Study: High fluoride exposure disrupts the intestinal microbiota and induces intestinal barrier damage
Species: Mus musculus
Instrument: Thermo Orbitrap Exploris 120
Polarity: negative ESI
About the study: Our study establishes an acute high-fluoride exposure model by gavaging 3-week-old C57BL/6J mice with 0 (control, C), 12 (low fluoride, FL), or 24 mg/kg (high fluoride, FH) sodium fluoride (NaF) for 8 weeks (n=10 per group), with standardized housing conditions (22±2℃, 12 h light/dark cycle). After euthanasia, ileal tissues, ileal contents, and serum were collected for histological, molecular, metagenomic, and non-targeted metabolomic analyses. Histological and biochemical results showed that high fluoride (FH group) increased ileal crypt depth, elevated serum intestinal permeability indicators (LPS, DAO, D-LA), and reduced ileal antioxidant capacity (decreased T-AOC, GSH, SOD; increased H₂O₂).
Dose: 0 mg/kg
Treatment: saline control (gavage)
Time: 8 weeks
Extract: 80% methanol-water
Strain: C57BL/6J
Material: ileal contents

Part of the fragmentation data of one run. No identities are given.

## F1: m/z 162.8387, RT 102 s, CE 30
Intense [above 40% of base peak]: [162.8388]
Faint [below 10%]: [73.0294 74.0323 91.0553 119.0502]

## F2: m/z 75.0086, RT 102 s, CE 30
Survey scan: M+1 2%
Intense [above 40% of base peak]: [75.0086]
Faint [below 10%]: [72.9930]

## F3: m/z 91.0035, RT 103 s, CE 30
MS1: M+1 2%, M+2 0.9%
Intense [above 40% of base peak]: [44.9981]

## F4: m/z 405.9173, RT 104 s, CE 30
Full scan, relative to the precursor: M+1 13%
Intense [above 40% of base peak]: [164.0714 241.9006]
Moderate [10-40%]: [243.8981 367.9424 369.9405]
Faint [below 10%]: [65.0969 74.1066 91.1172 93.0097 145.0555 146.9388 147.0446 164.8357 242.9615]

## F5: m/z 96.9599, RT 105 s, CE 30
Intense [above 40% of base peak]: [96.9599]
Faint [below 10%]: [78.9589]

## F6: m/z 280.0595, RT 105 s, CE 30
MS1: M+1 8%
Intense [above 40% of base peak]: [200.0022]
Moderate [10-40%]: [98.9739 182.1199]

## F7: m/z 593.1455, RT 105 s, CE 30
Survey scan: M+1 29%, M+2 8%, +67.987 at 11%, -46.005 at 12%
Intense [above 40% of base peak]: [265.0036 384.0769]
Moderate [10-40%]: [218.9982 221.0141 338.0716]
Faint [below 10%]: [84.0874 214.1671 266.0084 323.0603 365.3117 367.0519 382.0596 385.0804]

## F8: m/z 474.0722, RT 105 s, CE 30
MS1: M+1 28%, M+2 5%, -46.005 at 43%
Intense [above 40% of base peak]: [265.0036]
Moderate [10-40%]: [145.9306 218.9981 221.0140]
Faint [below 10%]: [67.8860 338.0718]

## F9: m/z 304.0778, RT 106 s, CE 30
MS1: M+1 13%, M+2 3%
Intense [above 40% of base peak]: [61.9882]

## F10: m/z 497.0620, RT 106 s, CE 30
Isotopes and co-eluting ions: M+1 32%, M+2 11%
Intense [above 40% of base peak]: [263.9955 282.0063 291.0057 401.0799]
Moderate [10-40%]: [220.0056 266.0118 309.0170 331.0055 383.0694 417.1064 429.0767 497.0629]
Faint [below 10%]: [239.0674 310.0024 332.0098 383.1214]

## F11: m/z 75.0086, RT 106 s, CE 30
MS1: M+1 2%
Intense [above 40% of base peak]: [75.0086]
Faint [below 10%]: [72.9930]

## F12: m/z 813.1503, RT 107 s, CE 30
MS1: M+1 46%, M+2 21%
Intense [above 40% of base peak]: [383.0689 401.0796]
Moderate [10-40%]: [220.0060 263.9961 291.0063 309.0172 429.0757]
Faint [below 10%]: [164.0715 282.0064 385.0853 402.0824 548.1472 602.0707]

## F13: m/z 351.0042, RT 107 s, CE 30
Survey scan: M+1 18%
Intense [above 40% of base peak]: [141.9364 164.0713 261.0102]
Moderate [10-40%]: [304.9977 323.0078]
Faint [below 10%]: [61.9024 81.0252 157.9310]

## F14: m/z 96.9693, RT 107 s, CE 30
Intense [above 40% of base peak]: [78.9589]

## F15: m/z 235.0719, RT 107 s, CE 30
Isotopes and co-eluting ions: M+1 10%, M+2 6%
Intense [above 40% of base peak]: [75.0087 130.0658 174.0556 190.0505]
Moderate [10-40%]: [72.0092 85.0293 101.9405 113.0243 145.9311 146.0612]
Faint [below 10%]: [57.9425 154.9484 162.8927 175.0610 217.0698]

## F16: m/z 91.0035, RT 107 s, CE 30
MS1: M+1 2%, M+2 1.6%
Intense [above 40% of base peak]: [44.9981]

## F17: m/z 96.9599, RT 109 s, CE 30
Intense [above 40% of base peak]: [96.9599]
Faint [below 10%]: [78.9589]

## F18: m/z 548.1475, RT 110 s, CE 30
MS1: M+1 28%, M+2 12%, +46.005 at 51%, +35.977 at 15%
Intense [above 40% of base peak]: [220.0060 291.0067 309.0172 383.0687 401.0797]
Moderate [10-40%]: [164.0710]
Faint [below 10%]: [72.0089 147.0448 198.9446 217.9915 218.9977 236.0002 245.0008 291.0490 292.0130 310.0558 324.0619 366.0446 367.0475 384.0721 384.1895 385.0784 428.2133 548.1503]

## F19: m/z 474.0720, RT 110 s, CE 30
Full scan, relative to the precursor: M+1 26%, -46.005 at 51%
Intense [above 40% of base peak]: [265.0037]
Moderate [10-40%]: [218.9984 221.0140]
Faint [below 10%]: [94.0520 145.9313 309.0202 340.3235 382.0655 406.8265]

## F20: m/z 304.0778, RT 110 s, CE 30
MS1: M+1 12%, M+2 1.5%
Intense [above 40% of base peak]: [61.9882]

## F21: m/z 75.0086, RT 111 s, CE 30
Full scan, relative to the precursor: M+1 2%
Intense [above 40% of base peak]: [75.0086]
Faint [below 10%]: [72.9930]

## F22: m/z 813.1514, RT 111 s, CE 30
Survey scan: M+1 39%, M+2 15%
Intense [above 40% of base peak]: [383.0687 401.0792]
Moderate [10-40%]: [220.0060 263.9959 282.0067 291.0068 309.0169 429.0728]
Faint [below 10%]: [164.0717 255.9644 292.0106 366.0461 384.0670 385.0850 402.0809 548.1489 602.0691]

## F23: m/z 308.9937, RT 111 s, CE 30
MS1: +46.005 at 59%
Intense [above 40% of base peak]: [220.0061 263.9961]
Moderate [10-40%]: [101.9408 145.9305 171.9333 238.0170 282.0067]
Faint [below 10%]: [127.9437 164.0714 217.9915 219.0143 219.9784 281.0139]

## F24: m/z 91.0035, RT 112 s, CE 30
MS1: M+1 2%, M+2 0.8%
Intense [above 40% of base peak]: [44.9981]

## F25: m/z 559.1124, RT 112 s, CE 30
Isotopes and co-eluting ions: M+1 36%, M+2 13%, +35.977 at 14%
Intense [above 40% of base peak]: [322.0488 394.0324]
Faint [below 10%]: [160.0590 250.9753 296.0334 296.9797 306.0544 323.0513 350.0425 393.9354 395.0334]

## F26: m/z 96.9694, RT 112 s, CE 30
Intense [above 40% of base peak]: [78.9589]

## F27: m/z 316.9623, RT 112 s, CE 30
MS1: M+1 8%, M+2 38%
Intense [above 40% of base peak]: [107.9069]
Moderate [10-40%]: [61.9883 316.9594]
Faint [below 10%]: [75.0087 79.0396 103.9199 123.9022 153.8993 155.0046 243.0102 271.0086 272.0046 289.0200 290.0141]

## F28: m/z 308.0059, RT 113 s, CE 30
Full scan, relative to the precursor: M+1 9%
Intense [above 40% of base peak]: [218.0108 262.0022]
Moderate [10-40%]: [101.9407 143.9389 145.9309 169.9389 217.8608 280.0157]
Faint [below 10%]: [55.9897 87.0089 173.8705 218.8690 261.9786]

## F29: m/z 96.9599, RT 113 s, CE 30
Intense [above 40% of base peak]: [96.9599]
Faint [below 10%]: [78.9589]

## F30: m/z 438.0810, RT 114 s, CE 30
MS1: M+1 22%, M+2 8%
Intense [above 40% of base peak]: [96.9600]
Faint [below 10%]: [128.0360 391.2854 392.0829]

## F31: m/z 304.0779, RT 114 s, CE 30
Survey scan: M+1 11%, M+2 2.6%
Intense [above 40% of base peak]: [61.9882]

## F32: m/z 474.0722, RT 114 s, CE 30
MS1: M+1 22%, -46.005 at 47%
Intense [above 40% of base peak]: [265.0043]
Moderate [10-40%]: [145.9313 218.9986 221.0133]
Faint [below 10%]: [88.9650 320.7521]

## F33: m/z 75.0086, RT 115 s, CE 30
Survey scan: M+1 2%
Intense [above 40% of base peak]: [75.0086]
Faint [below 10%]: [72.9929]

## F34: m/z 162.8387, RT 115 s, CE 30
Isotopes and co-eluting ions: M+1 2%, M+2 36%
Intense [above 40% of base peak]: [162.8386]
Faint [below 10%]: [44.9982 59.0138 91.0551 119.0501 147.0448]

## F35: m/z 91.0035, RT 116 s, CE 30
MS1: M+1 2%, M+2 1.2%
Intense [above 40% of base peak]: [44.9981]

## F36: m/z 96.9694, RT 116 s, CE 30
Intense [above 40% of base peak]: [78.9589]

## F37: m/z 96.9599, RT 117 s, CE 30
Intense [above 40% of base peak]: [96.9599]
Faint [below 10%]: [78.9589]

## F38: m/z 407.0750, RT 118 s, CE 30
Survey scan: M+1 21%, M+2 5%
Intense [above 40% of base peak]: [96.9599]
Faint [below 10%]: [96.1127 128.0352 193.1272 361.0322]

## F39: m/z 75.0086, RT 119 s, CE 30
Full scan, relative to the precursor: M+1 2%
Intense [above 40% of base peak]: [75.0086]
Faint [below 10%]: [72.9931]

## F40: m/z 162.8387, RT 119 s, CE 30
Intense [above 40% of base peak]: [162.8387]
Faint [below 10%]: [59.0138 91.0552 119.0502]
